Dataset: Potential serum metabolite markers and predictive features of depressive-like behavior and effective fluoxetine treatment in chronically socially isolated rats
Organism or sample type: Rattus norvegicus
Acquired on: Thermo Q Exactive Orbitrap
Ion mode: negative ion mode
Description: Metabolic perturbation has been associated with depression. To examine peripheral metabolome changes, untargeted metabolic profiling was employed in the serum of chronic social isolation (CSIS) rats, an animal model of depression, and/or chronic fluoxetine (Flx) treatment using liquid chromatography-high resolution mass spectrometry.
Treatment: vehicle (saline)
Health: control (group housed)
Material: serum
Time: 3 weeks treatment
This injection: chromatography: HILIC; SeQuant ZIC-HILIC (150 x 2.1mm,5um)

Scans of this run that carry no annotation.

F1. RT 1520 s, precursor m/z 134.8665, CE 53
58.369 <0.06> 60.377 <0.06> 61.653 <0.07> 65.473 <0.08> 68.354 <0.07> 78.386 <0.07> 86.327 <0.07> 106.849 <0.07>
119.333 <0.08> 134.867 <1.00>

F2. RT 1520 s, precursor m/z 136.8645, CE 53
74.793 <0.22> 85.451 <0.22> 93.035 <0.83> 136.864 <1.00>

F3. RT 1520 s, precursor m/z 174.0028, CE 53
61.988 <1.00> 107.936 <0.11> 115.935 <0.11> 136.946 <0.13>

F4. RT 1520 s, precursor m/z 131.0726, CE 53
57.464 <0.64> 62.066 <0.84> 62.965 <0.72> 64.107 <1.00> 71.271 <0.71> 85.066 <0.85> 103.657 <0.81> 106.377 <0.75>
116.545 <0.85>

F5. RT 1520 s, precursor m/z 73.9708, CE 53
50.867 <0.85> 65.340 <0.95> 67.369 <0.86> 67.793 <1.00> 67.900 <0.92>

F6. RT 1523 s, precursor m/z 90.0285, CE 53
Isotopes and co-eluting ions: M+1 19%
62.630 <0.08> 63.635 <0.07> 64.587 <0.09> 70.993 <0.08> 76.737 <0.08> 90.028 <1.00>

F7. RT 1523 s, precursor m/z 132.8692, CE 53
51.942 <0.07> 69.484 <0.07> 132.869 <1.00>

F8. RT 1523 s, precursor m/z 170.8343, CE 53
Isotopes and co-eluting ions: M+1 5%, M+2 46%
52.560 <0.38> 60.634 <0.42> 69.289 <0.44> 87.151 <0.40> 88.309 <0.41> 91.975 <0.42> 108.369 <0.64> 112.941 <0.45>
113.794 <0.49> 170.834 <1.00>

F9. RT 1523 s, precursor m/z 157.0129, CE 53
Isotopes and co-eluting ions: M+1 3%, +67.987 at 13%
85.896 <0.29> 89.025 <1.00> 91.001 <0.23> 117.885 <0.26>

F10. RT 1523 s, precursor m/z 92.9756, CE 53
52.372 <0.90> 57.950 <0.96> 64.181 <1.00>

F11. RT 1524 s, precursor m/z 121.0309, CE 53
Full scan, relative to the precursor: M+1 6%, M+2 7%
54.902 <0.48> 61.988 <1.00> 82.304 <0.45> 94.031 <0.85>

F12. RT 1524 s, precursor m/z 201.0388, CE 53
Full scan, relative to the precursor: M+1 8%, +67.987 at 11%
78.323 <0.33> 85.158 <0.26> 89.025 <1.00> 91.448 <0.29> 99.809 <0.29> 99.882 <0.34> 140.285 <0.32>

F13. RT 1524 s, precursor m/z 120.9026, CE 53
54.006 <0.92> 98.965 <0.93> 114.003 <1.00>

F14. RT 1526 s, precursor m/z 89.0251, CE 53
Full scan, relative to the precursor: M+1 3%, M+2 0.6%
71.014 <0.04> 87.009 <0.02> 89.025 <1.00>

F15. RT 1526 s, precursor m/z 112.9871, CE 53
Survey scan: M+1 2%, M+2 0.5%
68.996 <1.00>

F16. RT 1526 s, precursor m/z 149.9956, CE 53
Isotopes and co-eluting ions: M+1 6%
57.631 <0.30> 58.224 <0.30> 69.165 <0.33> 91.973 <0.37> 100.298 <0.35> 100.566 <0.33> 106.006 <0.42> 107.809 <0.36>
112.383 <0.35> 149.996 <1.00>

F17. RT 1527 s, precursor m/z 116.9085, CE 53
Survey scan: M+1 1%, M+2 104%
50.104 <0.23> 52.152 <0.23> 52.602 <0.29> 54.438 <0.28> 57.731 <0.30> 89.349 <0.27> 99.927 <1.00>

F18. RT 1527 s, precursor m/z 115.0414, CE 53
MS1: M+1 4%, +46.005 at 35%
55.639 <0.68> 59.872 <0.81> 61.790 <0.87> 71.805 <0.93> 75.271 <0.92> 78.179 <1.00> 81.267 <0.81> 91.265 <0.90>
91.769 <0.88>

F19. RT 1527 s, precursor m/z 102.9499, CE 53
57.035 <0.46> 57.975 <0.45> 59.014 <1.00> 74.038 <0.43> 99.054 <0.43>

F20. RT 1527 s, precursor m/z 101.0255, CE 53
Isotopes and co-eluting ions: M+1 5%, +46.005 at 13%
53.828 <0.73> 55.487 <0.77> 68.257 <0.89> 74.781 <0.92> 75.720 <1.00> 92.230 <0.92> 95.184 <0.96> 95.277 <0.90>

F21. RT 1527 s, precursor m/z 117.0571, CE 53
73.030 <0.39> 85.993 <0.36> 99.927 <1.00> 117.057 <0.40>

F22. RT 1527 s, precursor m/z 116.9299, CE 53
52.976 <0.21> 71.024 <0.17> 99.927 <1.00> 116.930 <0.85>

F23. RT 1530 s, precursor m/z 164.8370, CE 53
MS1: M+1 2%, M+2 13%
51.271 <0.19> 63.495 <0.26> 69.709 <0.23> 79.625 <0.28> 80.112 <0.25> 83.001 <0.23> 164.837 <1.00>

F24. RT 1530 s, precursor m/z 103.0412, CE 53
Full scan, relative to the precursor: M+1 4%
59.014 <1.00> 65.687 <0.78> 73.030 <0.84> 84.777 <0.79>

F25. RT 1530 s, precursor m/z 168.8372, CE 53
56.307 <0.29> 73.435 <0.30> 100.971 <0.34> 108.868 <0.36> 119.314 <0.33> 129.476 <0.38> 131.778 <0.33> 168.837 <1.00>

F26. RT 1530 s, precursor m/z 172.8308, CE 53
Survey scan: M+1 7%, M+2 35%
62.976 <0.30> 154.949 <1.00> 167.944 <0.48> 172.832 <0.91>

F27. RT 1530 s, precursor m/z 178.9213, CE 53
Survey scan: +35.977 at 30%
62.188 <0.64> 64.463 <0.62> 124.415 <1.00> 168.551 <0.64> 178.923 <0.98>

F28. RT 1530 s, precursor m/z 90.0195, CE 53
53.450 <1.00>

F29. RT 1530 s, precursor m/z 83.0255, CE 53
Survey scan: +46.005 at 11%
63.024 <0.32> 72.868 <0.34> 83.026 <1.00>

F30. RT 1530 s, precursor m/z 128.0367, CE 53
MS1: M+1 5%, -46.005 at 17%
51.656 <0.80> 58.438 <0.75> 60.600 <0.91> 64.972 <0.94> 68.560 <0.91> 80.740 <0.82> 82.163 <0.84> 87.636 <0.89>
107.541 <1.00> 120.145 <0.79>

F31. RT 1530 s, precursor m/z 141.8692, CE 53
55.165 <0.91> 55.521 <0.94> 61.508 <0.90> 90.817 <1.00>

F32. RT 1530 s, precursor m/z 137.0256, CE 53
55.312 <0.21> 68.576 <0.24> 93.036 <1.00>

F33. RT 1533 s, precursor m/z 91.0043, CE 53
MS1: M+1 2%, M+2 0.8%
59.736 <0.93> 88.095 <1.00> 89.182 <0.91>

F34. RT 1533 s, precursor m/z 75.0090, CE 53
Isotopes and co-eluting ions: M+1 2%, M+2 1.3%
58.246 <0.07> 75.009 <1.00>

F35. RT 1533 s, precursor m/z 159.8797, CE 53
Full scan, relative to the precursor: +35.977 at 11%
67.653 <0.60> 80.347 <0.74> 85.129 <0.65> 86.698 <0.88> 90.544 <0.65> 93.942 <0.73> 101.385 <0.68> 141.869 <1.00>

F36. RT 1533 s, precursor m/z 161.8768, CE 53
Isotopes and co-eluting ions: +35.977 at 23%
64.475 <0.75> 66.728 <0.82> 89.165 <0.83> 98.068 <0.86> 141.545 <0.87> 149.430 <1.00> 150.307 <0.99>

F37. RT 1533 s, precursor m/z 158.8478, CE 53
51.846 <0.93> 65.738 <0.81> 68.699 <0.86> 69.686 <0.78> 94.652 <0.85> 96.172 <1.00> 97.174 <0.85> 136.097 <0.97>

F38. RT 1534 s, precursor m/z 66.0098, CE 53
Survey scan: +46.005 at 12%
51.214 <0.08> 56.321 <0.07> 63.769 <0.07> 66.010 <1.00>

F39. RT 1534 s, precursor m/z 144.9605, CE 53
51.061 <0.75> 53.955 <0.76> 78.025 <0.97> 130.146 <1.00>

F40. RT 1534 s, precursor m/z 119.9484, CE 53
61.988 <1.00> 65.967 <0.14> 82.890 <0.16> 93.019 <0.17>

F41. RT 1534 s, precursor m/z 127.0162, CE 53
52.926 <0.19> 57.062 <0.20> 82.947 <1.00>

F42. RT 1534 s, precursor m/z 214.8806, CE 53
58.871 <0.85> 68.909 <0.77> 70.831 <0.86> 78.322 <0.79> 78.352 <0.84> 94.064 <0.85> 103.237 <0.90> 118.725 <0.93>
130.761 <0.91> 206.380 <1.00>

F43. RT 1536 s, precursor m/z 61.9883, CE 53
61.988 <1.00>

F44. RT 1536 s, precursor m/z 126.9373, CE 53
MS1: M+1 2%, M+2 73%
51.775 <0.27> 71.774 <0.29> 76.439 <0.34> 82.947 <1.00>

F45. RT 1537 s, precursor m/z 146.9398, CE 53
61.988 <1.00> 87.926 <0.06>

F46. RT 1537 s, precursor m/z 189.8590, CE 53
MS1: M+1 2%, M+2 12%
51.962 <0.23> 61.988 <0.87> 70.917 <0.24> 71.095 <0.24> 143.866 <1.00> 161.877 <0.73>

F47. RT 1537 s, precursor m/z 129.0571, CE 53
52.825 <0.48> 53.827 <0.47> 61.272 <0.59> 79.280 <0.58> 80.144 <0.59> 84.944 <1.00> 95.097 <0.60> 116.308 <0.63>

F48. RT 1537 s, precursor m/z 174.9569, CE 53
58.073 <0.44> 91.975 <0.48> 118.968 <1.00> 146.142 <0.43> 146.963 <0.79> 169.956 <0.49>

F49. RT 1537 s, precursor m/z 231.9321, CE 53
56.110 <0.76> 60.082 <0.71> 62.480 <0.79> 63.118 <0.75> 63.489 <0.76> 142.911 <0.89> 201.006 <1.00>

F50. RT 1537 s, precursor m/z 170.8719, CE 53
56.942 <1.00> 66.919 <0.95> 91.703 <0.76> 115.370 <0.79>

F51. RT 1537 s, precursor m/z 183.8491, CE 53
56.788 <0.27> 57.976 <1.00> 106.258 <0.37> 111.382 <0.31>

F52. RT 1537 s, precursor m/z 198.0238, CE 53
54.965 <0.56> 61.988 <0.65> 62.887 <0.42> 68.996 <0.53> 69.954 <0.47> 74.931 <0.45> 86.091 <0.59> 89.036 <0.49>
198.022 <1.00>

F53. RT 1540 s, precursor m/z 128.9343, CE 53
53.093 <0.27> 75.621 <0.29> 79.116 <0.33> 84.944 <1.00> 109.512 <0.38> 110.335 <0.37>

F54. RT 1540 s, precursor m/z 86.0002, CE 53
53.716 <0.32> 57.757 <0.37> 65.271 <0.39> 77.492 <0.39> 86.000 <1.00>

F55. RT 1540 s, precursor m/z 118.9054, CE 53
59.138 <0.79> 64.897 <0.87> 109.907 <1.00>

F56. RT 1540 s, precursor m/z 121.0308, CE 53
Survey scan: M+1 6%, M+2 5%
51.307 <0.10> 51.636 <0.11> 51.781 <0.11> 56.005 <0.12> 56.360 <0.10> 111.264 <0.15> 114.583 <0.15> 121.031 <1.00>

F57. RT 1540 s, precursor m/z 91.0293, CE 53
73.008 <0.82> 81.249 <0.74> 91.029 <1.00>

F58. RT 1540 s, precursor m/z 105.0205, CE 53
57.726 <0.94> 59.014 <0.95> 70.795 <1.00> 73.053 <0.93> 88.390 <0.92> 100.821 <0.96>

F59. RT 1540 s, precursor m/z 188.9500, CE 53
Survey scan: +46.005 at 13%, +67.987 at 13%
51.107 <0.80> 77.165 <0.93> 92.843 <0.81> 135.481 <1.00> 144.281 <0.91> 171.993 <0.87> 181.982 <0.86>

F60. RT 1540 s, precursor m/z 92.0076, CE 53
53.316 <0.82> 73.512 <1.00> 74.512 <0.90> 80.146 <0.97>
